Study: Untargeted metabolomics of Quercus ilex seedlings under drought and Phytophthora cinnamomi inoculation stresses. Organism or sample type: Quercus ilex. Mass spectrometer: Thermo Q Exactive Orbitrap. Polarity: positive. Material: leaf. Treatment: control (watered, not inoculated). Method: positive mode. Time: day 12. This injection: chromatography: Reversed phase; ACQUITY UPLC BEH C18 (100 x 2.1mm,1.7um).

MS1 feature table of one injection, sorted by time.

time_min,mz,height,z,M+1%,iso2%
5.63,399.1618,1.6e6,-,-,-
5.63,339.7670,1.6e6,-,-,-
5.63,293.1015,1.1e6,-,-,-
5.63,327.1432,1.0e6,-,-,-
5.64,601.2091,5.0e6,-,-,-
5.64,251.1613,4.3e6,-,-,-
5.64,226.1196,2.6e6,-,-,-
5.64,171.1376,1.3e6,-,-,-
5.64,161.0594,1.2e6,-,-,-
5.66,153.0907,6.9e6,-,-,-
5.66,225.1118,4.4e6,-,-,-
5.66,127.0751,3.5e6,-,-,-
5.66,247.0936,3.0e6,-,-,-
5.66,111.0802,2.5e6,-,-,-
5.66,239.1248,2.2e6,-,-,-
5.66,223.1327,1.6e6,-,-,-
5.66,113.0594,1.5e6,-,-,-
5.66,437.1223,1.5e6,-,-,-
5.66,199.1326,1.4e6,-,-,-
5.66,177.0907,1.4e6,-,-,-
5.66,272.1851,1.4e6,-,-,-
5.66,311.1164,1.3e6,-,-,-
5.67,515.1879,3.8e6,1,25,-
5.67,437.1423,3.6e6,1,24,-
5.67,405.3141,3.2e6,2,48,-
5.67,563.2089,3.2e6,1,29,-
5.67,165.0907,2.6e6,-,-,-
5.67,385.1462,2.5e6,-,-,-
5.67,416.3050,2.2e6,-,-,-
5.67,619.2562,2.1e6,1,24,-
5.67,362.7696,1.9e6,-,-,-
5.67,83.0853,1.5e6,-,-,-
5.67,380.1908,1.3e6,-,-,-
5.67,558.2537,1.3e6,-,-,-
5.67,125.0959,1.3e6,-,-,-
5.67,475.2146,1.2e6,-,-,-
5.67,377.1588,1.2e6,-,-,-
5.68,191.1038,5.5e6,-,-,-
5.68,555.2638,4.4e6,1,28,-
5.68,109.0646,4.3e6,-,-,-
5.68,510.2328,2.9e6,1,27,-
5.68,572.2903,2.5e6,-,-,-
5.68,501.2298,1.8e6,-,-,-
5.68,297.1090,1.1e6,-,-,-
5.70,361.1639,4.1e6,1,23,-
5.70,489.2309,2.9e6,-,-,-
5.70,575.2089,1.8e6,-,-,-
5.70,695.2511,1.7e6,-,-,-
5.70,545.1986,1.7e6,-,-,-
5.70,540.2432,1.5e6,-,-,-
5.70,191.0700,1.5e6,-,-,-
5.70,547.2352,1.2e6,-,-,-
5.70,488.1897,1.1e6,-,-,-
5.70,570.2539,1.1e6,-,-,-
5.71,364.1959,9.4e6,1,17,-
5.71,419.1693,8.5e6,-,-,-
5.71,603.2035,7.2e6,1,34,-
5.71,209.0805,6.8e6,1,13,-
5.71,598.2485,4.5e6,-,-,-
5.71,265.1066,3.8e6,-,-,-
5.71,428.2119,3.3e6,1,39,-
5.71,114.0911,2.6e6,-,-,-
5.71,335.1330,2.3e6,-,-,-
5.71,205.0857,1.7e6,-,-,-
5.71,411.1854,1.6e6,-,-,-
5.71,392.2272,1.5e6,-,-,-
5.71,425.1774,1.2e6,-,-,-
5.73,469.1809,8.5e6,1,24,-
5.73,429.1724,6.9e6,1,19,-
5.73,123.1166,6.7e6,1,9,-
5.73,491.1625,6.6e6,1,21,-
5.73,181.1219,6.3e6,1,13,-
5.73,327.1585,3.4e6,-,-,-
5.73,424.2170,2.2e6,-,-,-
5.73,185.1169,2.0e6,-,-,-
5.73,486.2068,2.0e6,-,-,-
5.73,609.2299,1.9e6,-,-,-
5.73,389.1798,1.8e6,-,-,-
5.73,417.2113,1.7e6,-,-,-
5.73,333.1326,1.5e6,-,-,-
5.73,452.2481,1.5e6,-,-,-
5.73,303.1222,1.4e6,-,-,-
5.73,503.1889,1.4e6,-,-,-
5.73,254.0674,1.4e6,-,-,-
5.73,125.0595,1.3e6,-,-,-
5.73,347.1692,1.3e6,-,-,-
5.73,283.1536,1.2e6,-,-,-
5.73,293.1379,1.1e6,-,-,-
5.74,209.1144,9.8e6,-,-,-
5.74,295.1019,3.7e6,-,-,-
5.74,252.0931,3.6e6,2,32,-
5.74,448.1591,2.2e6,-,-,-
5.74,285.1692,1.9e6,-,-,-
5.74,115.0387,1.6e6,-,-,-
5.74,510.2900,1.2e6,-,-,-
5.74,341.1377,1.1e6,-,-,-
5.75,371.1669,5.9e6,1,16,-
5.75,477.1934,5.9e6,1,23,-
5.75,345.1327,5.5e6,1,21,-
5.75,375.1432,5.4e6,1,23,-
5.75,461.1772,4.6e6,-,-,-
5.75,103.0540,3.7e6,-,-,-
5.75,175.0750,3.6e6,-,-,-
5.75,595.2139,3.3e6,1,28,-
5.75,366.2116,3.3e6,-,-,-
5.75,465.1725,2.7e6,-,-,-
5.75,147.0438,2.4e6,-,-,-
5.75,127.1115,1.9e6,-,-,-
5.75,201.1482,1.5e6,-,-,-
5.75,187.1325,1.5e6,-,-,-
5.75,284.0907,1.1e6,-,-,-
5.75,463.1955,9.9e5,-,-,-
5.77,193.0857,9.8e6,1,12,-
5.77,457.1850,9.2e6,1,28,-
5.77,193.1584,8.3e6,-,-,-
5.77,211.1689,8.0e6,1,13,-
5.77,251.1612,4.3e6,1,15,-
5.77,353.1568,3.8e6,1,19,-
5.77,175.1478,3.0e6,-,-,-
5.77,375.1794,2.5e6,-,-,-
5.77,445.1827,2.1e6,-,-,-
5.77,631.1283,1.6e6,-,-,-
5.77,439.1743,1.5e6,-,-,-
5.77,451.1568,1.2e6,-,-,-
5.77,329.1380,1.1e6,-,-,-
5.77,246.2059,1.1e6,-,-,-
5.77,289.1641,1.1e6,-,-,-
5.77,275.0851,1.0e6,-,-,-
5.78,468.2431,9.6e6,1,22,-
5.78,591.2613,8.3e6,1,26,-
5.78,433.2061,7.5e6,1,20,-
5.78,697.5211,7.0e6,1,41,-
5.78,360.2551,7.0e6,2,38,-
5.78,601.1177,6.9e6,1,32,-
5.78,435.0914,6.6e6,1,22,-
5.78,569.2794,3.9e6,1,25,-
5.78,303.0493,1.7e6,-,-,-
5.78,253.1430,1.4e6,-,-,-
5.78,416.1989,1.3e6,-,-,-
5.78,501.1935,1.3e6,-,-,-
5.78,379.1744,1.2e6,-,-,-
5.79,211.0961,5.3e6,1,11,-
5.79,247.1300,4.4e6,1,16,-
5.79,345.1691,3.4e6,1,22,-
5.79,331.1535,3.2e6,-,-,-
5.79,221.1169,3.2e6,-,-,-
5.79,397.1849,3.0e6,1,23,-
5.79,177.0907,1.7e6,-,-,-
5.79,540.2438,1.6e6,-,-,-
5.79,385.1462,1.2e6,-,-,-
5.79,566.2437,1.1e6,-,-,-
5.81,225.1481,9.1e6,1,14,-
5.81,431.1882,5.7e6,1,18,-
5.81,426.2326,4.0e6,-,-,-
5.81,491.1727,2.7e6,1,16,-
5.81,545.1985,2.3e6,-,-,-
5.81,577.2248,1.4e6,-,-,-
5.81,445.1671,1.2e6,-,-,-
5.81,407.1694,1.1e6,-,-,-
5.81,181.0857,1.1e6,-,-,-
5.82,350.2169,6.3e6,1,16,-
5.82,272.2216,3.0e6,-,-,-
5.82,556.2017,2.4e6,-,-,-
5.82,297.1690,2.2e6,-,-,-
5.82,475.3022,2.2e6,-,-,-
5.82,315.1797,2.0e6,-,-,-
5.82,621.2721,1.8e6,-,-,-
5.82,378.2480,1.6e6,-,-,-
5.82,389.1591,1.5e6,1,21,-
5.82,207.1014,1.4e6,-,-,-
5.82,194.1617,1.2e6,-,-,-
5.82,183.0649,1.0e6,-,-,-
5.83,429.1725,7.7e6,1,19,29
5.83,153.1271,6.3e6,1,13,-
5.83,561.1569,6.3e6,1,25,-
5.83,109.0646,4.6e6,-,-,-
5.83,191.1038,3.1e6,-,-,-
5.83,503.2089,3.0e6,1,26,-
5.83,389.1797,2.3e6,1,22,82
5.83,424.2169,1.6e6,-,-,-
5.83,389.1225,1.2e6,-,-,-
5.83,461.2351,1.0e6,-,-,-
5.85,137.1323,7.1e6,1,11,-
5.85,484.2746,2.8e6,-,-,-
5.85,81.0697,1.3e6,-,-,-
5.86,444.2221,4.9e6,-,-,-
5.86,401.2866,4.0e6,1,21,-
5.86,427.1569,3.6e6,-,-,-
5.86,427.1952,3.5e6,1,25,-
5.86,517.2249,1.8e6,-,-,-
5.86,155.1427,1.6e6,-,-,-
5.86,404.2273,1.2e6,-,-,-
5.86,379.3048,1.1e6,-,-,-
5.86,245.1015,1.1e6,-,-,-
5.87,447.1466,6.6e6,-,-,-
5.87,415.1955,5.9e6,-,-,-
5.87,409.1828,5.1e6,1,20,-
5.87,579.2194,3.9e6,1,39,-
5.87,547.2352,2.9e6,1,28,-
5.87,442.1912,2.6e6,-,-,-
